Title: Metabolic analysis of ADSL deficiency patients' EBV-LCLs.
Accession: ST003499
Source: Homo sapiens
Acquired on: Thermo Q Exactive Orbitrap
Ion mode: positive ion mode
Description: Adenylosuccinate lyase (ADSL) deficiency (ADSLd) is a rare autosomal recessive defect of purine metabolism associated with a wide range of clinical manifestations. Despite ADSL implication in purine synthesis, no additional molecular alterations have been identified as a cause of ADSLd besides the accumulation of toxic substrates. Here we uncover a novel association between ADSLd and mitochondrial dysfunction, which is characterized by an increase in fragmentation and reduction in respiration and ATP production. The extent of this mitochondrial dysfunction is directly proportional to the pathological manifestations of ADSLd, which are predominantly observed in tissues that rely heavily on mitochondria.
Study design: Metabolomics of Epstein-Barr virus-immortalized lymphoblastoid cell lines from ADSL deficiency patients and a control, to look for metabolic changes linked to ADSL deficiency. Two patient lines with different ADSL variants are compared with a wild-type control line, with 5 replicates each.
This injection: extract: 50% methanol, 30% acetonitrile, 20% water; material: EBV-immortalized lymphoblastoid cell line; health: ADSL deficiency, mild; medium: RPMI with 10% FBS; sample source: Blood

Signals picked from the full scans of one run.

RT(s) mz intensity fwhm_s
551 104.071 1.1e7 39
551 166.098 4.9e6 16
551 190.107 3.5e6 198
551 146.980 2.8e6 41
551 122.081 1.3e6 16
554 167.049 4.4e6 12
554 174.087 9.6e5 24
555 126.022 4.1e7 15
555 147.076 1.9e6 12
555 251.037 1.8e6 12
556 148.004 2.1e6 19
556 143.049 9.6e5 16
560 172.116 1.2e6 314
564 132.077 1.8e6 4
564 86.060 1.2e6 19
566 106.086 1.4e6 6
568 143.082 3.5e6 26
569 343.153 2.1e6 15
569 114.055 1.3e6 15
570 132.066 1.4e8 14
570 133.069 7.7e6 14
570 86.060 2.1e6 12
570 445.165 1.8e6 19
573 90.055 2.5e7 9
574 106.086 2.5e6 7
576 118.086 1.1e7 177
576 247.140 5.1e6 15
576 116.071 1.3e6 103
578 90.055 3.2e7 11
578 131.082 8.9e5 14
580 132.071 3.2e6 7
580 132.081 1.9e6 14
580 132.062 1.8e6 13
580 110.071 1.7e6 7
581 88.076 1.3e6 24
581 343.164 1.2e6 14
583 133.074 4.7e6 10
584 132.077 4.4e8 13
584 114.066 1.1e6 15
584 154.059 9.2e5 14
585 118.086 1.1e7 39
585 110.071 2.4e6 8
585 139.018 1.1e6 86
586 258.110 1.7e7 16
586 133.074 3.3e6 8
586 132.072 2.8e6 14
586 148.097 1.8e6 253
586 280.092 1.7e6 16
586 132.062 1.2e6 5
586 132.035 9.3e5 10
588 125.071 2.4e6 49
588 128.954 1.3e6 32
590 129.066 9.4e6 8
590 133.080 7.8e6 5
590 132.066 2.7e6 13
591 156.077 2.1e7 29
591 166.098 3.9e6 6
591 165.114 2.8e6 73
593 171.113 1.3e7 39
593 104.071 1.0e7 25
593 146.980 2.9e6 38
595 110.027 3.7e6 13
602 166.098 3.8e6 26
604 88.076 1.1e6 29
605 170.058 4.1e6 15
605 139.018 1.1e6 32
607 216.066 1.0e6 37
608 133.061 3.0e6 5
609 191.040 2.5e6 19
609 402.128 1.2e6 19
610 146.093 1.8e7 6
610 130.056 1.1e6 11
612 147.076 4.1e8 7
612 171.076 2.4e7 15
612 84.044 7.2e6 7
612 83.060 6.3e6 33
613 130.045 1.3e6 14
614 315.127 1.7e6 13
614 185.032 1.3e6 13
614 337.109 9.3e5 13
615 147.076 4.2e8 8
615 130.050 2.3e8 15
615 169.058 2.7e7 13
615 146.093 2.1e7 8
615 131.053 1.3e7 15
615 101.071 1.3e7 57
615 84.044 7.0e6 6
615 358.164 4.3e6 13
615 148.073 3.0e6 15
615 151.048 1.9e6 14
615 172.080 1.9e6 14
615 152.032 1.2e6 14
617 171.113 1.0e7 8
617 102.055 1.1e6 15
617 380.146 1.1e6 16
618 133.061 1.8e7 10
618 147.058 1.3e6 6
619 155.043 1.5e6 11
619 147.096 1.1e6 11
620 445.165 1.9e6 25
